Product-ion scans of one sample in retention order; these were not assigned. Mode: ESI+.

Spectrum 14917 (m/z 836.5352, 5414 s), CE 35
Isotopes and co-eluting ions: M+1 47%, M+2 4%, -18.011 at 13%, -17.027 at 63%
#1 257.1537	28
#2 313.2459	541
#3 314.2667	27
#4 317.3416	106
#5 335.3829	427
#6 336.3523	36
#7 353.2185	23
#8 435.2755	24
#9 453.1010	34
#10 467.1371	63
#11 471.2251	29
#12 509.2959	32
#13 527.2623	22
#14 539.5004	47
#15 541.2791	385
#16 563.3366	266
#17 573.4503	826
#18 574.2638	29
#19 575.5221	78
#20 589.3330	45
#21 591.2707	803
#22 592.0457	28
#23 593.4225	48
#24 608.3292	46
#25 615.5877	33
#26 681.5385	33
#27 729.4013	28
#28 747.3847	77
#29 765.3980	74
#30 783.3716	223
#31 801.4332	559
#32 818.4106	122
#33 819.2582	999

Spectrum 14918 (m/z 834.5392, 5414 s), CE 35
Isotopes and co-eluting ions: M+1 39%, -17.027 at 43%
#1 243.1914	47
#2 261.3298	137
#3 313.2629	573
#4 317.1670	51
#5 335.2933	201
#6 465.3923	68
#7 487.2443	22
#8 496.5468	57
#9 525.5891	23
#10 539.2685	435
#11 543.5669	41
#12 561.2197	329
#13 573.3819	918
#14 591.3383	769
#15 608.3339	20
#16 672.8652	21
#17 693.7216	63
#18 717.1877	31
#19 745.6844	24
#20 763.2263	47
#21 781.3842	123
#22 799.4821	518
#23 817.1791	999

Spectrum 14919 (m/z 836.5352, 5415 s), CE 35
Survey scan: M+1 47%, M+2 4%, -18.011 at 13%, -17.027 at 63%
#1 243.2585	36
#2 261.2603	44
#3 313.3638	365
#4 317.2708	69
#5 335.4144	110
#6 336.2908	143
#7 454.2535	24
#8 467.0990	37
#9 468.2667	29
#10 489.3926	38
#11 540.0147	33
#12 541.2376	186
#13 542.2555	138
#14 563.3779	31
#15 564.3986	240
#16 573.5244	112
#17 574.4875	546
#18 576.4728	26
#19 581.0717	20
#20 591.1689	97
#21 591.7856	32
#22 592.4554	547
#23 616.6416	28
#24 669.3776	29
#25 682.5139	34
#26 719.3874	22
#27 748.1625	54
#28 748.7642	24
#29 766.3342	67
#30 784.4340	129
#31 801.8397	40
#32 802.5118	325
#33 820.2189	999

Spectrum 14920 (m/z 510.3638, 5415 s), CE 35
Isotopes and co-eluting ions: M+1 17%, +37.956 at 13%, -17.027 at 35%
#1 184.1248	317
#2 256.2849	79
#3 257.9888	154
#4 259.0992	79
#5 298.1800	264
#6 309.3230	126
#7 311.1832	107
#8 319.2722	117
#9 330.1926	253
#10 334.2835	135
#11 335.2192	320
#12 346.1874	116
#13 358.3550	525
#14 362.0969	164
#15 378.9987	79
#16 395.4563	197
#17 420.1840	252
#18 421.3815	144
#19 422.7142	448
#20 433.3890	100
#21 437.0509	98
#22 447.5089	154
#23 448.2564	163
#24 474.0450	182
#25 482.1498	116
#26 492.2586	907
#27 493.4384	196
#28 494.0839	163
#29 496.1351	327
#30 500.2365	228
#31 502.3620	999
#32 503.5754	134

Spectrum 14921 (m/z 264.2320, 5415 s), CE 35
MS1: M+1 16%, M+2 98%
#1 94.9358	70
#2 109.0941	73
#3 122.9812	217
#4 135.0358	59
#5 149.0441	476
#6 205.1375	999

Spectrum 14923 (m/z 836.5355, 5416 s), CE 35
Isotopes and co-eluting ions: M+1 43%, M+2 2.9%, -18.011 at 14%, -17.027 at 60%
#1 261.1973	42
#2 313.2941	501
#3 335.3584	341
#4 353.2658	31
#5 453.1665	35
#6 467.1384	68
#7 471.3188	23
#8 489.2850	25
#9 509.2040	25
#10 539.1828	65
#11 540.5043	53
#12 541.3117	350
#13 563.2510	245
#14 573.4736	628
#15 574.5341	42
#16 575.5911	59
#17 591.2736	661
#18 615.3643	37
#19 681.4315	29
#20 747.3877	56
#21 765.4423	62
#22 783.2990	153
#23 800.9377	113
#24 801.5450	255
#25 819.1691	999

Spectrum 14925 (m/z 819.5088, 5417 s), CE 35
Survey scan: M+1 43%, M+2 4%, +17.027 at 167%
#1 261.2540	74
#2 313.3154	243
#3 317.3649	52
#4 335.3208	130
#5 351.2570	30
#6 353.1877	31
#7 453.2292	33
#8 467.2004	55
#9 489.1211	34
#10 499.4621	21
#11 541.2733	227
#12 563.2397	224
#13 573.4703	270
#14 580.4677	23
#15 591.4103	999
#16 592.5231	21
#17 615.5190	25
#18 665.5715	25
#19 729.3761	21
#20 747.4064	86
#21 759.4260	22
#22 765.3054	45
#23 782.7297	32
#24 783.4485	99
#25 801.3505	519

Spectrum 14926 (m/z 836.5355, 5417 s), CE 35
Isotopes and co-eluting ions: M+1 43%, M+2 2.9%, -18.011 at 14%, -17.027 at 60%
#1 261.1472	70
#2 262.1571	32
#3 313.2719	385
#4 314.2933	198
#5 335.3352	231
#6 336.3802	180
#7 337.3488	23
#8 351.3766	20
#9 471.6743	25
#10 501.4994	20
#11 541.2818	247
#12 542.4286	238
#13 563.2702	83
#14 564.3564	259
#15 573.7138	218
#16 574.4993	473
#17 576.6071	62
#18 591.5850	263
#19 592.4434	536
#20 609.1970	43
#21 616.5262	24
#22 647.2755	41
#23 666.4611	23
#24 748.2973	133
#25 766.4346	51
#26 784.4806	170
#27 801.8417	77
#28 802.5412	263
#29 820.2004	999

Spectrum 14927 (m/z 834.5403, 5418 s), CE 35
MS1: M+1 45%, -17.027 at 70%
#1 261.1515	138
#2 313.3802	492
#3 317.0385	37
#4 335.3942	250
#5 451.2106	33
#6 469.3071	33
#7 487.3696	27
#8 496.5062	22
#9 507.0836	20
#10 539.3185	331
#11 561.2711	330
#12 573.4730	999
#13 590.8646	147
#14 591.4678	732
#15 608.2172	33
#16 615.7595	27
#17 633.3154	49
#18 681.4359	49
#19 693.5919	23
#20 745.4845	55
#21 763.4621	111
#22 781.5152	116
#23 799.4297	383
#24 816.5219	87
#25 817.2300	914

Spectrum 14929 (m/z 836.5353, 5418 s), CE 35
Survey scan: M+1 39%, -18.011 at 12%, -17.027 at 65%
#1 243.2615	25
#2 261.1904	88
#3 313.3847	754
#4 317.2572	49
#5 331.0344	31
#6 335.3887	403
#7 337.2289	34
#8 353.4037	40
#9 443.5176	23
#10 453.3254	30
#11 467.1068	69
#12 489.3839	42
#13 527.4108	20
#14 539.2471	51
#15 541.2296	456
#16 563.2502	326
#17 573.4028	999
#18 574.2855	38
#19 575.6054	93
#20 581.5187	20
#21 591.2733	918
#22 592.1863	120
#23 593.5750	43
#24 597.9844	23
#25 608.2563	39
#26 615.5370	24
#27 665.6284	21
#28 747.3401	69
#29 765.4630	76
#30 783.3722	231
#31 800.3278	45
#32 801.4069	436
#33 818.5604	228
#34 819.2355	885
#35 819.9272	36

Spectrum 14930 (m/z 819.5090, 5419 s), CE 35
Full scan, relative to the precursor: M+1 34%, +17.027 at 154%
#1 261.1581	92
#2 279.1523	25
#3 313.3714	244
#4 317.2787	60
#5 335.3871	119
#6 349.2540	22
#7 351.2252	29
#8 353.3262	28
#9 435.3193	23
#10 489.3413	20
#11 499.4662	23
#12 541.2413	235
#13 545.3287	26
#14 562.8781	68
#15 563.5012	79
#16 573.5649	427
#17 591.3339	999
#18 592.5602	30
#19 593.5402	29
#20 615.2928	21
#21 665.3847	27
#22 681.7521	37
#23 747.2961	35
#24 765.3889	133
#25 783.4299	135
#26 801.3335	500

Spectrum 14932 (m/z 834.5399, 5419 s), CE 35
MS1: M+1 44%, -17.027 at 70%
#1 243.1075	21
#2 261.2483	83
#3 313.2729	484
#4 317.2626	45
#5 331.1207	47
#6 335.2389	427
#7 465.0199	33
#8 496.4951	37
#9 507.2070	44
#10 525.3307	65
#11 539.2641	292
#12 561.1683	362
#13 573.4214	833
#14 590.6569	41
#15 591.4088	999
#16 672.4936	26
#17 693.5823	42
#18 717.0777	21
#19 745.1802	70
#20 751.4199	24
#21 763.2701	101
#22 781.4058	117
#23 798.9504	105
#24 799.5587	213
#25 816.7300	145
#26 817.4336	740

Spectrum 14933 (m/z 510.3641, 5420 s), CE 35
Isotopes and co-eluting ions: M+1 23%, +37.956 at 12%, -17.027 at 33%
#1 179.1581	37
#2 220.1015	44
#3 264.2412	37
#4 269.9174	41
#5 284.0112	68
#6 306.0250	27
#7 311.3685	73
#8 320.2607	48
#9 328.2211	34
#10 334.2834	69
#11 335.3066	76
#12 337.0605	387
#13 338.1577	117
#14 367.3808	124
#15 368.2343	37
#16 376.9669	60
#17 382.2595	27
#18 391.2402	59
#19 402.4567	76
#20 415.2782	114
#21 424.2184	41
#22 453.4572	73
#23 455.4976	69
#24 464.3523	179
#25 467.5573	105
#26 475.4106	82
#27 480.7141	65
#28 492.4522	999
#29 493.8204	51
#30 501.5666	37
#31 502.4284	281
#32 504.5693	54

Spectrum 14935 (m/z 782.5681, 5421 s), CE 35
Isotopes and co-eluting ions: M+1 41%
#1 318.3410	25
#2 319.3899	36
#3 346.3766	21
#4 381.3940	26
#5 387.3752	320
#6 393.2606	23
#7 446.2755	42
#8 447.0264	24
#9 492.4510	28
#10 502.6117	52
#11 503.3207	127
#12 504.4637	66
#13 520.3704	56
#14 521.3055	182
#15 522.7238	39
#16 528.2751	96
#17 528.8886	21
#18 532.0353	37
#19 540.3988	23
#20 546.1896	32
#21 563.2403	33
#22 575.9781	26
#23 601.1409	31
#24 625.8353	30
#25 643.4766	999
#26 676.3183	45
#27 686.6789	236
#28 741.0494	84
#29 741.9119	37
#30 750.2714	44
#31 766.6185	53

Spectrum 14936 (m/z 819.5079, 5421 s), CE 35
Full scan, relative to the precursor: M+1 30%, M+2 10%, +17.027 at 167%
#1 243.0860	23
#2 261.3077	82
#3 313.2963	278
#4 335.1619	225
#5 351.2397	64
#6 353.2417	52
#7 435.2120	22
#8 467.1250	26
#9 541.3301	224
#10 563.3029	250
#11 573.5110	264
#12 581.1120	52
#13 591.3960	999
#14 593.7411	24
#15 615.6379	38
#16 649.5347	25
#17 663.4848	30
#18 681.6323	56
#19 747.3615	88
#20 765.4328	77
#21 783.4259	158
#22 801.3708	592

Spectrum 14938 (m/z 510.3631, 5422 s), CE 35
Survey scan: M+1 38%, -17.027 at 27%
#1 194.0537	78
#2 197.1757	263
#3 207.1523	86
#4 221.1724	123
#5 238.9969	264
#6 258.2568	151
#7 276.9876	282
#8 288.1089	137
#9 319.9203	134
#10 333.2631	108
#11 335.4094	223
#12 337.2075	297
#13 360.3676	226
#14 369.8038	104
#15 386.0141	71
#16 393.4415	121
#17 394.1382	194
#18 394.7503	216
#19 420.2919	452
#20 422.4924	324
#21 438.6832	217
#22 450.1473	292
#23 451.7230	78
#24 454.1087	108
#25 464.1263	176
#26 465.3496	86
#27 467.9919	138
#28 474.1081	231
#29 481.0720	220
#30 482.3282	115
#31 487.7034	493
#32 492.3284	999
#33 493.5623	122
#34 496.4680	78
#35 502.3619	709
#36 503.6009	372

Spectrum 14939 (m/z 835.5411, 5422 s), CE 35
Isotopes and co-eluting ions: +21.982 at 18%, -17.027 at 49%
#1 262.2833	90
#2 280.7966	25
#3 313.2426	328
#4 315.8560	30
#5 334.3282	39
#6 335.2611	105
#7 336.2601	186
#8 356.3575	34
#9 475.0430	33
#10 488.3602	79
#11 525.6771	39
#12 539.2269	137
#13 540.3915	100
#14 542.7011	38
#15 561.5578	147
#16 562.3639	107
#17 572.8276	37
#18 573.8478	312
#19 574.5946	495
#20 579.9890	30
#21 591.2957	104
#22 592.4091	425
#23 609.1630	28
#24 616.9778	31
#25 619.4196	35
#26 651.3510	24
#27 682.6146	60
#28 746.3061	25
#29 747.8955	25
#30 761.5701	28
#31 764.2540	45
#32 782.4557	79
#33 799.5071	41
#34 800.3994	317
#35 816.5292	46
#36 818.2195	999

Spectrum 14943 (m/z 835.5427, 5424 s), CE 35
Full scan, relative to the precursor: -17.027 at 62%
#1 299.2246	87
#2 313.3503	671
#3 314.3549	396
#4 335.4164	307
#5 353.8122	103
#6 421.3785	58
#7 427.2902	68
#8 433.3912	81
#9 436.7394	63
#10 465.1776	105
#11 496.4147	94
#12 508.1862	113
#13 539.3356	244
#14 540.3842	493
#15 561.6418	177
#16 562.3050	531
#17 573.8630	599
#18 574.5810	999
#19 591.4523	290
#20 592.3693	827
#21 665.6616	60
#22 675.4711	116
#23 694.7782	135
#24 705.3222	56
#25 745.5762	92
#26 746.5397	92
#27 748.6707	69
#28 751.6228	68
#29 764.4055	106
#30 782.5191	228
#31 789.4500	86
#32 800.4520	563
#33 817.8939	748
#34 818.5488	796
#35 827.2059	113
#36 835.5504	95

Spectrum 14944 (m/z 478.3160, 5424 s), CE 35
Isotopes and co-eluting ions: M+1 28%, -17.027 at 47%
#1 175.0482	153
#2 196.2025	212
#3 205.8622	140
#4 290.2790	122
#5 296.7518	95
#6 309.0883	444
#7 314.1691	213
#8 319.2408	212
#9 328.3587	118
#10 337.2418	167
#11 348.3003	140
#12 393.4009	294
#13 396.3176	316
#14 420.2242	362
#15 435.1248	95
#16 442.8639	113
#17 460.3045	609
#18 461.1589	999

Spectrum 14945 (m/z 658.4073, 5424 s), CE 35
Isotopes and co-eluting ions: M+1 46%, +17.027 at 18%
#1 517.4025	999
#2 560.6003	32
#3 640.4476	749

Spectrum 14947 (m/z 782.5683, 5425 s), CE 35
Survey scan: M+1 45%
#1 271.0606	46
#2 331.3253	40
#3 387.3043	121
#4 502.2556	22
#5 503.5071	173
#6 504.4675	54
#7 520.3545	102
#8 521.3423	150
#9 522.4587	36
#10 525.9616	30
#11 528.5624	27
#12 600.6356	33
#13 643.3860	999
#14 658.1631	24
#15 667.4631	26
#16 685.8603	24
#17 752.9890	31
#18 766.4792	32

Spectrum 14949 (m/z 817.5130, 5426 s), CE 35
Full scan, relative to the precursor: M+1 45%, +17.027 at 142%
#1 308.9896	26
#2 311.0837	22
#3 313.3572	221
#4 317.1324	44
#5 335.3531	116
#6 349.3801	22
#7 353.2850	38
#8 429.2216	31
#9 451.4224	33
#10 465.0737	53
#11 465.7521	25
#12 487.1323	37
#13 491.1757	28
#14 493.1171	20
#15 519.0481	38
#16 539.3460	140
#17 561.3836	260
#18 567.3972	45
#19 573.5379	294
#20 579.3484	33
#21 587.2879	29
#22 591.3223	999
#23 595.6158	25
#24 615.5752	72
#25 627.3417	34
#26 654.4621	44
#27 663.4775	36
#28 665.7118	32
#29 681.5059	35
#30 689.4113	25
#31 701.1368	23
#32 745.2473	31
#33 762.9742	31
#34 763.6840	30
#35 781.5173	79
#36 799.4042	535

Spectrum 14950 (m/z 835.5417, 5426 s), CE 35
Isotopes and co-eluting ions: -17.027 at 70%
#1 313.3473	405
#2 314.3713	221
#3 335.3551	282
#4 336.3488	51
#5 339.7003	25
#6 353.3326	44
#7 354.4310	26
#8 429.0734	30
#9 471.4828	49
#10 473.2747	94
#11 526.8079	33
#12 537.3027	34
#13 539.2582	179
#14 540.3408	130
#15 549.3218	41
#16 561.7293	242
#17 562.5034	54
#18 573.4551	202
#19 574.5628	767
#20 591.2954	426
#21 592.3710	654
#22 597.3577	27
#23 604.1957	30
#24 616.2320	38
#25 634.6602	34
#26 672.5434	31
#27 682.0096	32
#28 720.5366	29
#29 746.1619	146
#30 777.6318	31
#31 782.4083	99
#32 800.5447	311
#33 817.5242	151
#34 818.2304	999
#35 818.9521	31
#36 821.6791	28

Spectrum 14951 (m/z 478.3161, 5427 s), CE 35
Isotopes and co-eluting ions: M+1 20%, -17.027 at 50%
#1 137.1055	83
#2 177.0277	113
#3 183.1779	30
#4 189.1083	71
#5 191.1970	48
#6 209.2162	140
#7 215.1272	48
#8 235.1093	48
#9 241.8130	44
#10 270.7343	62
#11 273.7929	62
#12 279.3191	182
#13 281.0085	44
#14 282.2231	200
#15 293.1196	90
#16 297.0793	137
#17 300.2805	44
#18 311.1618	118
#19 314.2962	152
#20 334.0636	48
#21 362.3272	67
#22 383.0907	62
#23 404.3306	140
#24 405.9351	62
#25 414.3351	39
#26 416.3576	271
#27 420.2232	212
#28 421.1467	121
#29 422.0434	76
#30 432.6893	53
#31 434.3335	71
#32 449.7267	58
#33 451.2945	90
#34 460.7685	999
#35 461.4428	77

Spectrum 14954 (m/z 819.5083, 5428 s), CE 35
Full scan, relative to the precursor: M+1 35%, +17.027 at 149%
#1 313.3033	96
#2 314.3824	125
#3 336.4015	63
#4 399.2363	22
#5 453.4277	29
#6 518.5709	45
#7 541.3776	83
#8 542.3534	49
#9 545.1212	27
#10 563.3409	89
#11 564.2575	95
#12 569.7017	27
#13 574.3851	203
#14 590.4830	23
#15 591.3233	174
#16 592.4534	999
#17 594.4991	46
#18 637.3141	51
#19 657.9710	23
#20 666.6308	31
#21 682.7171	56
#22 738.9992	32
#23 748.5501	107
#24 759.5792	21
#25 760.7509	137
#26 761.3832	814
#27 766.4930	90
#28 784.4912	141
#29 802.4939	434

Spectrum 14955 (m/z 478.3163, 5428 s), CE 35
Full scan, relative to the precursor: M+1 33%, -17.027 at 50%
#1 166.9901	70
#2 226.9607	55
#3 231.0825	155
#4 252.2666	62
#5 284.2048	91
#6 306.1245	55
#7 315.2182	55
#8 320.2975	91
#9 355.3854	62
#10 372.3172	161
#11 380.7231	87
#12 409.7926	336
#13 418.2383	128
#14 420.1690	150
#15 427.4625	98
#16 446.3831	70
#17 450.4173	128
#18 459.2628	157
#19 460.2177	999
#20 461.0099	803
#21 464.3870	88

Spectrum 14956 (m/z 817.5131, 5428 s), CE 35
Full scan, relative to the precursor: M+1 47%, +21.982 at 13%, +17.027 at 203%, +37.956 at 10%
#1 261.1475	99
#2 287.1200	51
#3 331.2316	34
#4 335.2878	193
#5 353.4086	39
#6 415.4128	28
#7 469.3080	50
#8 491.2316	116
#9 493.5253	42
#10 507.3577	28
#11 519.5272	39
#12 539.3071	349
#13 549.3992	33
#14 561.2195	221
#15 567.4188	68
#16 573.5245	472
#17 589.7262	39
#18 591.3081	999
#19 615.6718	22
#20 627.4672	33
#21 639.3279	30
#22 645.2509	45
#23 653.2527	25
#24 654.4692	41
#25 655.4380	28
#26 663.5178	50
#27 665.2594	37
#28 681.4483	27
#29 687.5547	26
#30 703.6096	44
#31 719.4951	59
#32 745.3338	79
#33 763.5425	87
#34 781.5044	126
#35 799.4273	573
#36 800.2177	25

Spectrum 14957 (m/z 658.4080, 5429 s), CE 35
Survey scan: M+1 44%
#1 517.3825	999
#2 560.4405	35
#3 640.4444	720

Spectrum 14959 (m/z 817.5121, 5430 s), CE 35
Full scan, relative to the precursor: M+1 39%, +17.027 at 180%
#1 243.2736	42
#2 261.3193	78
#3 271.2836	34
#4 313.2419	263
#5 314.9786	22
#6 317.2102	28
#7 335.1848	140
#8 469.3886	24
#9 491.1597	78
#10 524.9835	63
#11 539.2128	160
#12 561.1776	126
#13 567.5784	40
#14 573.5930	305
#15 578.9909	34
#16 588.9474	31
#17 591.3392	999
#18 611.3310	35
#19 645.6077	32
#20 653.3957	27
#21 654.4357	22
#22 655.3264	86
#23 665.7297	29
#24 705.5820	22
#25 727.7284	24
#26 745.4164	146
#27 753.5521	34
#28 755.5338	41
#29 763.4017	40
#30 781.2980	78
#31 799.3763	700

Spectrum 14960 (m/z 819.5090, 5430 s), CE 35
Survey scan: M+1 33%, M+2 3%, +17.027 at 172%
#1 261.3193	53
#2 262.2057	98
#3 313.3735	115
#4 314.3911	176
#5 331.3245	31
#6 335.3272	118
#7 353.1164	33
#8 354.4098	38
#9 405.1263	25
#10 467.1429	52
#11 491.2633	41
#12 500.2688	49
#13 541.3144	42
#14 542.3068	128
#15 563.3920	62
#16 564.3848	134
#17 573.1293	45
#18 574.4372	260
#19 577.1864	25
#20 591.5773	201
#21 592.3839	778
#22 594.4467	34
#23 605.5777	37
#24 616.5835	78
#25 637.2728	130
#26 661.1843	30
#27 682.6768	40
#28 700.8718	38
#29 743.9504	27
#30 748.4180	53
#31 761.3001	999
#32 762.3972	33
#33 766.3094	188
#34 776.5756	44
#35 784.5598	104
#36 802.4344	595

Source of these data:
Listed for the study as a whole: Petroselinum crispum, blank sample
Acquired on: LTQ-FT (Thermo Fisher Scientific)
Sample: tissue: shoot; treatment: greenhouse grown, 34S labeled; cultivar: Paramount; organism: Petroselinum crispum
Data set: LC-MS analysis of parsley
